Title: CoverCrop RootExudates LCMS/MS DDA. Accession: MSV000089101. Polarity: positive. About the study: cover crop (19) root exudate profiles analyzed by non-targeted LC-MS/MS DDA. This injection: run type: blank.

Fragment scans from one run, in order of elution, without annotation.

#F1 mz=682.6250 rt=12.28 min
	mz:311.292 | height:10000
	mz:682.627 | height:9971
	mz:297.279 | height:5566
	mz:311.305 | height:3770
	mz:600.988 | height:2874
	mz:283.267 | height:2812
	mz:298.294 | height:2754
	mz:312.294 | height:2634
	mz:580.926 | height:2095
	mz:379.308 | height:1796
	mz:283.199 | height:1676
	mz:174.027 | height:1616
	mz:582.968 | height:1616
	mz:664.414 | height:1556
	mz:359.179 | height:1437
	mz:301.042 | height:1377
	mz:538.403 | height:1377
	mz:652.927 | height:1377

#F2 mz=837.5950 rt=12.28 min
	mz:837.590 | height:10000
	mz:173.099 | height:149
	mz:482.955 | height:149
	mz:318.162 | height:130
	mz:458.326 | height:130
	mz:808.465 | height:130
	mz:669.333 | height:123
	mz:820.643 | height:123
	mz:473.054 | height:117
	mz:560.218 | height:117
	mz:565.143 | height:117
	mz:566.415 | height:117
	mz:640.362 | height:117

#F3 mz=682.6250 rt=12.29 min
	mz:682.632 | height:10000
	mz:311.293 | height:4912
	mz:297.285 | height:3931
	mz:283.265 | height:1119
	mz:546.160 | height:1005
	mz:298.293 | height:937
	mz:312.303 | height:937
	mz:528.974 | height:869
	mz:484.457 | height:777
	mz:267.157 | height:754
	mz:470.338 | height:708
	mz:425.973 | height:685
	mz:626.290 | height:571
	mz:666.476 | height:571
	mz:187.111 | height:503
	mz:476.301 | height:503
	mz:617.723 | height:503
	mz:255.239 | height:457

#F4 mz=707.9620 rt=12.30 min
	mz:613.984 | height:10000
	mz:245.072 | height:9592
	mz:564.923 | height:9183
	mz:366.975 | height:6737
	mz:665.416 | height:6124
	mz:503.264 | height:5308
	mz:506.120 | height:5308
	mz:506.940 | height:5104
	mz:541.388 | height:4900
	mz:309.085 | height:4695
	mz:365.213 | height:4287
	mz:487.318 | height:4287
	mz:671.211 | height:4083
	mz:306.235 | height:3675
	mz:373.199 | height:3675

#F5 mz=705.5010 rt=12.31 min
	mz:705.503 | height:10000
	mz:531.803 | height:514
	mz:608.409 | height:486
	mz:565.541 | height:417
	mz:691.093 | height:417
	mz:468.267 | height:403
	mz:666.454 | height:348
	mz:450.664 | height:334
	mz:661.429 | height:306
	mz:677.373 | height:306
	mz:64.976 | height:292
	mz:97.064 | height:292
	mz:354.955 | height:292
	mz:563.502 | height:292
	mz:423.124 | height:278
	mz:485.059 | height:278
	mz:506.079 | height:278
	mz:324.839 | height:264

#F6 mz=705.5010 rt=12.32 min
	mz:564.511 | height:10000
	mz:351.172 | height:6323
	mz:453.266 | height:6323
	mz:381.262 | height:5000
	mz:615.329 | height:4411
	mz:666.189 | height:3823
	mz:663.477 | height:3677
	mz:368.744 | height:3529
	mz:385.182 | height:3529
	mz:497.217 | height:3087
	mz:677.332 | height:3087
	mz:420.314 | height:2941
	mz:574.400 | height:2941
	mz:565.531 | height:2795
	mz:309.134 | height:2646
	mz:516.313 | height:2646
	mz:547.366 | height:2646

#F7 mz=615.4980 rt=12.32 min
	mz:152.120 | height:10000
	mz:417.287 | height:9829
	mz:271.058 | height:8074
	mz:278.188 | height:7721
	mz:309.131 | height:7197
	mz:291.163 | height:6667
	mz:557.315 | height:6490
	mz:535.123 | height:5966
	mz:507.283 | height:5265
	mz:207.106 | height:5088
	mz:604.767 | height:5088
	mz:376.341 | height:4915
	mz:217.130 | height:4738
	mz:352.164 | height:4561
	mz:521.413 | height:4561
	mz:372.176 | height:4211
	mz:323.240 | height:4037
	mz:226.947 | height:3510

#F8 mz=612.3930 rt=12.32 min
	mz:551.416 | height:10000
	mz:603.584 | height:7599
	mz:277.179 | height:7200
	mz:173.133 | height:6601
	mz:371.239 | height:6001
	mz:387.094 | height:6001
	mz:146.107 | height:5599
	mz:233.183 | height:5398
	mz:333.080 | height:5201
	mz:314.318 | height:5000
	mz:370.822 | height:5000
	mz:223.077 | height:4799
	mz:398.946 | height:4799
	mz:409.255 | height:4799
	mz:583.372 | height:4799
	mz:221.147 | height:4401
	mz:371.213 | height:4401
	mz:384.207 | height:4401

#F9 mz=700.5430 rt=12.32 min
	mz:127.156 | height:10000
	mz:117.091 | height:9544
	mz:313.318 | height:8487
	mz:619.951 | height:7424
	mz:683.544 | height:6516
	mz:133.083 | height:5608
	mz:177.110 | height:5608
	mz:240.188 | height:5456
	mz:326.285 | height:4544
	mz:309.185 | height:3636
	mz:177.123 | height:3484
	mz:140.068 | height:3182
	mz:89.057 | height:3030
	mz:98.108 | height:3030
	mz:139.154 | height:3030
	mz:376.326 | height:3030
	mz:459.281 | height:3030
	mz:524.365 | height:3030

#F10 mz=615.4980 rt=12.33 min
	mz:194.118 | height:10000
	mz:315.162 | height:8166
	mz:133.085 | height:7002
	mz:377.316 | height:4665
	mz:235.186 | height:4499
	mz:557.471 | height:4334
	mz:343.182 | height:4168
	mz:401.338 | height:3999
	mz:278.169 | height:3667
	mz:410.691 | height:3501
	mz:411.219 | height:3501
	mz:556.456 | height:3501
	mz:177.111 | height:3332
	mz:191.044 | height:3332
	mz:214.117 | height:3332
	mz:433.234 | height:3332
	mz:517.383 | height:3332
	mz:295.189 | height:3166

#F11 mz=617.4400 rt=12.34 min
	mz:370.120 | height:10000
	mz:576.251 | height:10000
	mz:331.114 | height:9712
	mz:431.147 | height:9142
	mz:307.189 | height:8572
	mz:397.188 | height:7426
	mz:380.106 | height:7145
	mz:259.159 | height:6857
	mz:233.019 | height:5999
	mz:341.181 | height:5999
	mz:532.359 | height:5999
	mz:140.092 | height:5429
	mz:445.479 | height:5429
	mz:471.446 | height:5429
	mz:210.084 | height:5141
	mz:474.319 | height:5141
	mz:534.326 | height:5141
	mz:572.355 | height:5141

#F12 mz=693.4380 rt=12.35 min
	mz:693.430 | height:10000
	mz:265.142 | height:1099
	mz:203.062 | height:1063
	mz:473.517 | height:1063
	mz:551.504 | height:989
	mz:358.071 | height:916
	mz:493.331 | height:880
	mz:680.307 | height:880
	mz:425.005 | height:843
	mz:247.102 | height:733
	mz:509.341 | height:733
	mz:665.423 | height:733
	mz:397.349 | height:696
	mz:447.918 | height:696
	mz:636.277 | height:696
	mz:552.510 | height:660

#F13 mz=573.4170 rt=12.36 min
	mz:510.249 | height:10000
	mz:505.211 | height:6348
	mz:558.035 | height:5193
	mz:511.384 | height:4617
	mz:64.972 | height:4038
	mz:279.062 | height:4038
	mz:358.036 | height:4038
	mz:276.150 | height:3848
	mz:375.176 | height:3848
	mz:528.460 | height:3848
	mz:533.318 | height:3848
	mz:140.063 | height:3655
	mz:314.393 | height:3655
	mz:191.175 | height:3462
	mz:303.196 | height:3462

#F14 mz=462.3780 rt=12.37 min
	mz:263.201 | height:10000
	mz:332.171 | height:4582
	mz:122.951 | height:4026
	mz:222.182 | height:3472
	mz:258.118 | height:3472
	mz:309.215 | height:3472
	mz:390.074 | height:3472
	mz:259.094 | height:3192
	mz:264.180 | height:3192
	mz:449.451 | height:3192
	mz:219.066 | height:2915
	mz:162.987 | height:2777
	mz:418.358 | height:2777
	mz:462.374 | height:2638
	mz:309.105 | height:2500
	mz:319.228 | height:2500

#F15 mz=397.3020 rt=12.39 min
	mz:195.064 | height:10000
	mz:216.159 | height:10000
	mz:94.078 | height:8270
	mz:193.090 | height:8075
	mz:259.156 | height:7116
	mz:293.088 | height:6922
	mz:143.085 | height:6345
	mz:246.071 | height:5577
	mz:281.134 | height:5191
	mz:381.198 | height:5191
	mz:357.167 | height:5000
	mz:171.095 | height:4805
	mz:315.160 | height:4614
	mz:357.152 | height:4614
	mz:135.083 | height:4423
	mz:323.148 | height:4038
	mz:338.145 | height:4038
	mz:159.101 | height:3846

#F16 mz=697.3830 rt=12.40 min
	mz:697.393 | height:10000
	mz:637.372 | height:1533
	mz:638.365 | height:583
	mz:577.353 | height:489
	mz:578.363 | height:440
	mz:638.383 | height:422
	mz:534.377 | height:318
	mz:287.173 | height:292
	mz:311.290 | height:284
	mz:633.504 | height:244
	mz:312.294 | height:211
	mz:283.261 | height:207
	mz:311.309 | height:201
	mz:654.401 | height:163
	mz:653.379 | height:152
	mz:498.253 | height:144
	mz:312.307 | height:137
	mz:430.435 | height:122

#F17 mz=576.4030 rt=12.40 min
	mz:131.085 | height:10000
	mz:531.090 | height:9705
	mz:473.174 | height:9121
	mz:252.234 | height:8530
	mz:233.115 | height:8235
	mz:201.043 | height:7644
	mz:457.035 | height:7644
	mz:335.269 | height:7356
	mz:184.136 | height:7060
	mz:536.380 | height:7060
	mz:292.130 | height:6470
	mz:356.195 | height:6470
	mz:391.249 | height:6470
	mz:517.360 | height:6470
	mz:532.301 | height:6470
	mz:277.224 | height:6178
	mz:239.239 | height:5883
	mz:280.074 | height:5883

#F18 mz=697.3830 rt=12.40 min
	mz:697.393 | height:10000
	mz:637.373 | height:1974
	mz:638.377 | height:515
	mz:577.339 | height:213
	mz:311.291 | height:205
	mz:578.352 | height:200
	mz:577.358 | height:142
	mz:533.362 | height:133
	mz:312.305 | height:116
	mz:556.552 | height:115
	mz:593.386 | height:94
	mz:561.340 | height:76
	mz:577.321 | height:70
	mz:103.078 | height:62

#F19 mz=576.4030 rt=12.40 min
	mz:533.378 | height:10000
	mz:230.099 | height:7211
	mz:495.239 | height:7211
	mz:442.035 | height:5900
	mz:468.658 | height:5572
	mz:419.262 | height:5245
	mz:463.815 | height:5245
	mz:138.101 | height:4917
	mz:522.322 | height:4917
	mz:296.208 | height:4589
	mz:323.208 | height:4425
	mz:404.125 | height:4261
	mz:317.178 | height:4097
	mz:263.793 | height:3933
	mz:407.174 | height:3770
	mz:106.965 | height:3606
	mz:317.190 | height:3606
	mz:383.211 | height:3606

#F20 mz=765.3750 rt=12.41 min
	mz:719.376 | height:10000
	mz:637.374 | height:3965
	mz:720.378 | height:3711
	mz:659.361 | height:958
	mz:720.412 | height:717
	mz:577.351 | height:483
	mz:638.375 | height:475
	mz:660.367 | height:381

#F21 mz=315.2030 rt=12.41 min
	mz:259.165 | height:10000
	mz:259.180 | height:7891
	mz:275.159 | height:5163
	mz:257.095 | height:3724
	mz:214.110 | height:3639
	mz:298.201 | height:3130
	mz:196.123 | height:2876
	mz:208.172 | height:2624
	mz:109.065 | height:2370
	mz:88.097 | height:2285
	mz:229.213 | height:2285
	mz:280.255 | height:2116
	mz:242.170 | height:2031
	mz:187.150 | height:1777
	mz:255.098 | height:1777
	mz:151.075 | height:1693
	mz:199.114 | height:1693
	mz:300.200 | height:1693

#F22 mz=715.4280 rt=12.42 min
	mz:697.460 | height:10000
	mz:527.338 | height:9045
	mz:162.044 | height:7299
	mz:536.322 | height:5873
	mz:261.908 | height:4284
	mz:697.384 | height:4127
	mz:259.104 | height:3967
	mz:622.186 | height:3967
	mz:180.114 | height:3810
	mz:551.333 | height:3810
	mz:580.326 | height:3810
	mz:599.402 | height:3810
	mz:367.804 | height:3649
	mz:496.942 | height:3649
	mz:203.124 | height:3492
	mz:697.980 | height:3492
	mz:133.079 | height:3334
	mz:429.105 | height:3334

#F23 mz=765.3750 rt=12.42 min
	mz:719.373 | height:10000
	mz:720.374 | height:2913
	mz:637.372 | height:2607
	mz:720.398 | height:1761
	mz:638.375 | height:847
	mz:577.349 | height:631
	mz:659.365 | height:417

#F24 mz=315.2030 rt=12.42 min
	mz:259.176 | height:10000
	mz:300.213 | height:4256
	mz:256.269 | height:2128
	mz:301.130 | height:2128
	mz:280.215 | height:2076
	mz:237.016 | height:1921
	mz:274.181 | height:1868
	mz:109.103 | height:1661
	mz:260.169 | height:1505
	mz:244.149 | height:1349
	mz:193.118 | height:1246
	mz:189.050 | height:1194
	mz:233.111 | height:1142
	mz:147.122 | height:1038
	mz:185.095 | height:1038
	mz:275.249 | height:1038
	mz:298.182 | height:1038
	mz:93.070 | height:986

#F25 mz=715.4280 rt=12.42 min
	mz:706.370 | height:10000
	mz:707.383 | height:5198
	mz:135.048 | height:4898
	mz:459.191 | height:4697
	mz:517.375 | height:3799
	mz:660.423 | height:3298
	mz:706.986 | height:2699
	mz:397.252 | height:2599
	mz:383.207 | height:2400
	mz:527.339 | height:2400
	mz:595.328 | height:2400
	mz:133.082 | height:2299
	mz:422.950 | height:2299
	mz:697.412 | height:2299
	mz:416.286 | height:2199
	mz:317.217 | height:2100
	mz:436.464 | height:2100
	mz:173.106 | height:2000

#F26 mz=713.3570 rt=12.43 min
	mz:713.368 | height:10000
	mz:653.338 | height:170
	mz:550.507 | height:139
	mz:573.508 | height:139
	mz:566.978 | height:128
	mz:653.360 | height:128
	mz:654.343 | height:128
	mz:317.215 | height:117
	mz:670.451 | height:105
	mz:545.323 | height:94
	mz:648.405 | height:88
	mz:695.501 | height:80
	mz:453.263 | height:74
	mz:475.051 | height:71
	mz:315.087 | height:68
	mz:387.234 | height:68
	mz:488.377 | height:68
	mz:407.793 | height:63

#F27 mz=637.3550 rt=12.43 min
	mz:578.350 | height:10000
	mz:577.347 | height:7608
	mz:577.367 | height:2664
	mz:597.376 | height:2258
	mz:352.093 | height:2043
	mz:556.980 | height:2043
	mz:603.460 | height:1667
	mz:466.289 | height:1560
	mz:592.359 | height:1505
	mz:457.385 | height:1451
	mz:238.916 | height:1291
	mz:276.048 | height:1291
	mz:598.284 | height:1291
	mz:601.421 | height:1236
	mz:146.106 | height:1183
	mz:147.080 | height:1183
	mz:462.068 | height:1183
	mz:538.348 | height:1183

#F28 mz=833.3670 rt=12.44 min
	mz:787.360 | height:10000
	mz:787.388 | height:4546
	mz:788.360 | height:4482
	mz:788.396 | height:1593
	mz:793.037 | height:1151
	mz:506.259 | height:1003
	mz:760.467 | height:1003
	mz:331.137 | height:708
	mz:719.375 | height:708
	mz:609.213 | height:678
	mz:312.863 | height:649
	mz:787.322 | height:649
	mz:506.035 | height:620
	mz:637.363 | height:620
	mz:191.124 | height:531
	mz:244.165 | height:531
	mz:281.060 | height:531
	mz:296.952 | height:531

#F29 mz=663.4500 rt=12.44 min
	mz:617.310 | height:10000
	mz:277.161 | height:8000
	mz:389.315 | height:6445
	mz:502.349 | height:6220
	mz:575.666 | height:6000
	mz:375.176 | height:5555
	mz:551.323 | height:5555
	mz:464.308 | height:5110
	mz:430.269 | height:4890
	mz:381.430 | height:4668
	mz:207.208 | height:4445
	mz:277.052 | height:4445
	mz:430.136 | height:4445
	mz:607.379 | height:4445
	mz:234.137 | height:4223
	mz:442.440 | height:4223
	mz:464.277 | height:4223
	mz:501.267 | height:4223

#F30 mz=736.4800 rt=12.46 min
	mz:697.403 | height:10000
	mz:253.223 | height:3239
	mz:74.099 | height:2778
	mz:117.963 | height:2593
	mz:507.321 | height:2315
	mz:273.148 | height:2222
	mz:555.185 | height:2130
	mz:713.795 | height:1944
	mz:362.196 | height:1852
	mz:691.146 | height:1852
	mz:714.130 | height:1759
	mz:488.269 | height:1667
	mz:734.446 | height:1667
